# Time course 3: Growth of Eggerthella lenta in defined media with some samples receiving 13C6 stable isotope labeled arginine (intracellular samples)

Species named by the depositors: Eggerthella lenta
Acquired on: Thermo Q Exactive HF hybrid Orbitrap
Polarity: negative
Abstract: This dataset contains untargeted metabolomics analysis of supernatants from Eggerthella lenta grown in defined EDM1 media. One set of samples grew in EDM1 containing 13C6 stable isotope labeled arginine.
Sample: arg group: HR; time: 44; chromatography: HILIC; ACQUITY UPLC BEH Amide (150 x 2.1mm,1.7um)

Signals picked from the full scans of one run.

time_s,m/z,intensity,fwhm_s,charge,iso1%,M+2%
72,249.9225,2.7e4,6,-,-,-
72,199.8871,2.5e4,6,-,-,-
72,342.8538,2.5e4,5,-,-,-
72,388.8418,2.3e4,4,-,-,-
72,225.8975,2.1e4,5,-,-,-
72,165.9293,2.1e4,4,-,-,-
72,217.8657,2.1e4,4,-,-,-
72,252.9164,1.8e4,7,-,-,-
73,336.8590,2.0e5,7,-,-,-
73,195.9060,1.5e5,5,-,-,-
73,140.9861,1.3e5,4,-,-,-
73,239.9037,1.1e5,5,-,-,-
73,282.8413,7.1e4,8,-,-,-
73,118.9268,6.3e4,7,-,-,-
73,122.8941,5.3e4,5,-,-,-
73,170.8841,5.2e4,6,-,-,-
73,341.2699,5.0e4,2,-,-,-
73,276.0666,4.6e4,2,-,-,-
73,110.9759,4.3e4,15,-,-,-
73,241.1085,4.0e4,4,-,-,-
73,244.8971,3.0e4,8,-,-,-
73,221.8748,2.9e4,7,-,-,-
73,219.8456,2.9e4,9,-,-,-
73,353.8493,2.6e4,4,-,-,-
73,180.9191,2.4e4,3,-,-,-
73,246.8643,1.9e4,5,-,-,-
73,98.9069,1.6e4,5,-,-,-
74,168.8871,1.8e5,6,-,-,-
74,224.9090,1.7e5,5,-,-,-
74,197.8899,8.4e4,5,-,-,-
74,141.8680,6.0e4,7,-,-,-
74,185.8658,4.7e4,6,-,-,-
74,247.8924,4.5e4,7,-,-,-
74,143.8651,4.4e4,7,-,-,-
74,315.8336,4.0e4,5,-,-,-
74,123.9020,3.7e4,5,-,-,-
74,309.8602,2.4e4,4,-,-,-
74,350.8683,2.1e4,4,-,-,-
74,206.9220,1.9e4,3,-,-,-
74,157.0871,1.7e4,3,-,-,-
74,94.9807,1.6e4,6,-,-,-
74,223.8724,1.6e4,3,-,-,-
74,60.4752,1.6e4,4,-,-,-
74,134.8651,2.2e5,6,-,-,-
74,240.9111,2.0e5,5,-,-,-
74,163.9288,1.4e5,6,-,-,-
74,85.9997,1.2e5,7,-,-,-
74,128.9596,1.2e5,54,-,-,-
74,240.9023,1.0e5,6,-,-,-
74,212.8851,9.1e4,6,-,-,-
74,191.8552,8.5e4,5,-,-,-
74,169.0870,8.0e4,3,-,-,-
74,136.9098,7.5e4,7,-,-,-
74,226.9093,7.0e4,6,-,-,-
74,179.1246,6.6e4,10,-,-,-
74,174.9561,6.4e4,8,-,-,-
74,199.0977,5.8e4,3,-,-,-
74,135.0452,5.2e4,3,-,-,-
74,91.0202,4.9e4,8,-,-,-
74,285.2075,4.8e4,3,-,-,-
74,181.0871,4.4e4,3,-,-,-
74,190.8817,4.1e4,19,-,-,-
74,321.8724,4.0e4,6,-,-,-
74,218.8763,3.9e4,8,-,-,-
74,146.9718,3.8e4,10,-,-,-
74,213.8835,3.8e4,5,-,-,-
74,183.8981,3.7e4,15,-,-,-
74,192.9330,3.7e4,8,-,-,-
74,146.9414,3.5e4,4,-,-,-
74,386.8416,3.3e4,5,-,-,-
74,146.9067,3.2e4,23,-,-,-
74,91.0554,2.9e4,3,-,-,-
74,161.8846,2.6e4,4,-,-,-
74,320.8646,2.6e4,5,-,-,-
74,231.8689,2.6e4,6,-,-,-
74,172.9580,2.5e4,7,-,-,-
74,180.1086,2.5e4,7,-,-,-
74,205.9235,2.4e4,3,-,-,-
74,228.9047,2.4e4,4,-,-,-
74,122.0247,2.4e4,4,-,-,-
74,274.1665,2.2e4,3,-,-,-
74,379.8658,2.2e4,5,-,-,-
74,159.8693,2.1e4,3,-,-,-
74,213.9174,2.0e4,5,-,-,-
74,142.9442,2.0e4,3,-,-,-
74,235.9087,1.9e4,3,-,-,-
74,215.1655,1.8e4,4,-,-,-
74,84.9512,1.7e4,5,-,-,-
74,335.8622,1.6e4,7,-,-,-
74,149.9133,1.5e4,3,-,-,-
75,140.9861,2.0e5,3,-,-,-
75,114.9340,1.1e5,7,-,-,-
75,136.8631,8.4e4,6,-,-,-
75,165.0225,7.0e4,7,-,-,-
75,82.9542,4.7e4,8,-,-,-
75,366.8574,4.6e4,5,-,-,-
75,186.8977,4.3e4,5,-,-,-
75,143.0714,4.2e4,3,-,-,-
75,100.9535,3.5e4,9,-,-,-
75,182.8967,3.4e4,5,-,-,-
75,339.8387,3.0e4,5,-,-,-
75,164.8362,2.0e4,5,-,-,-
75,99.0453,1.9e4,4,-,-,-
75,218.8536,1.5e4,4,-,-,-
76,146.9660,2.1e5,5,-,-,-
76,159.1028,1.9e5,3,-,-,-
76,185.0820,1.7e5,3,-,-,-
76,264.9476,1.5e5,2,-,-,-
76,119.0171,1.4e5,3,-,-,-
76,109.0296,1.3e5,25,-,-,-
76,230.9668,1.1e5,19,-,-,-
76,187.1340,8.5e4,3,-,-,-
76,162.8391,8.1e4,7,-,-,-
76,197.0821,7.2e4,2,-,-,-
76,284.8384,6.4e4,6,-,-,-
76,211.0978,5.9e4,3,-,-,-
76,203.9368,5.8e4,8,-,-,-
76,159.8868,4.3e4,6,-,-,-
76,102.9331,4.0e4,6,-,-,-
76,171.1027,3.8e4,4,-,-,-
76,65.0145,3.3e4,6,-,-,-
76,194.9058,2.9e4,8,-,-,-
76,148.9426,2.7e4,6,-,-,-
76,364.8747,2.5e4,6,-,-,-
76,294.8310,2.1e4,3,-,-,-
76,216.8538,1.9e4,7,-,-,-
76,173.1184,1.8e5,3,-,-,-
76,85.0296,1.5e5,2,-,-,-
76,175.9813,5.4e4,8,-,-,-
76,368.8579,2.2e4,6,-,-,-
76,229.9732,1.5e4,5,-,-,-
77,197.9633,2.2e5,12,-,-,-
77,243.1603,2.1e5,2,-,-,-
77,117.9190,2.5e4,8,-,-,-
77,407.1687,1.8e4,4,-,-,-
78,212.0205,5.3e4,15,-,-,-
78,270.2077,5.0e4,2,-,-,-
78,242.9140,3.8e4,7,-,-,-
78,213.9640,2.9e4,3,-,-,-
78,145.0870,1.7e5,2,-,-,-
78,229.1447,1.3e5,3,-,-,-
78,317.9298,3.7e4,10,-,-,-
79,231.8849,1.6e5,7,-,-,-
79,297.1531,7.0e4,5,-,-,-
79,132.9236,1.9e4,8,-,-,-
79,411.8551,1.4e5,5,-,-,-
79,273.8274,8.9e4,7,-,-,-
79,361.8724,8.0e4,5,-,-,-
79,123.0088,6.8e4,23,-,-,-
79,260.9164,6.8e4,8,-,-,-
79,233.8820,6.6e4,5,-,-,-
79,404.8464,3.3e4,8,-,-,-
79,342.8970,3.3e4,5,-,-,-
79,280.8984,3.3e4,7,-,-,-
79,300.8462,3.0e4,8,-,-,-
79,438.8737,2.8e4,5,-,-,-
79,277.8215,2.7e4,5,-,-,-
79,297.8617,1.9e4,5,-,-,-
80,264.9345,2.2e5,3,-,-,-
80,401.8855,2.1e5,3,-,-,-
80,393.8940,1.8e5,3,-,-,-
80,398.8866,1.8e5,4,-,-,-
80,345.8940,1.7e5,5,-,-,-
80,326.9037,1.7e5,5,-,-,-
80,215.1288,1.4e5,2,-,-,-
80,351.8438,1.2e5,5,-,-,-
80,112.6480,1.1e5,7,-,-,-
80,429.8597,1.1e5,4,1,25,-
80,530.8656,1.1e5,3,-,-,-
80,392.8957,1.0e5,3,-,-,-
80,288.9005,9.8e4,4,-,-,-
80,101.9338,9.7e4,10,-,-,-
80,154.9739,9.1e4,3,-,-,-
80,439.8889,8.4e4,3,-,-,-
80,353.8406,8.1e4,5,-,-,-
80,507.8761,7.6e4,3,-,-,-
80,307.9069,7.0e4,4,-,-,-
80,152.9781,6.7e4,3,-,-,-
80,213.9111,6.4e4,4,-,-,-
80,90.9880,6.3e4,14,-,-,-
80,180.9731,6.0e4,8,-,-,-
80,347.8896,5.9e4,7,-,-,-
80,489.8714,5.1e4,5,-,-,-
80,255.9296,4.3e4,9,-,-,-
80,485.8428,4.2e4,5,-,-,-
80,119.0542,4.1e4,10,-,-,-
80,102.9334,3.6e4,6,-,-,-
80,384.9351,3.5e4,4,-,-,-
80,212.0177,3.5e4,9,-,-,-
80,417.8549,3.4e4,7,-,-,-
80,271.0162,3.2e4,4,-,-,-
80,377.0341,2.7e4,13,-,-,-
80,200.8591,2.1e4,8,-,-,-
81,210.8842,1.5e5,11,-,-,-
81,318.8718,9.2e4,5,-,-,-
81,212.8817,9.1e4,9,-,-,-
81,403.8838,7.5e4,5,-,-,-
81,115.0401,6.4e4,10,-,-,-
81,290.8996,6.0e4,7,-,-,-
81,328.9040,5.1e4,7,-,-,-
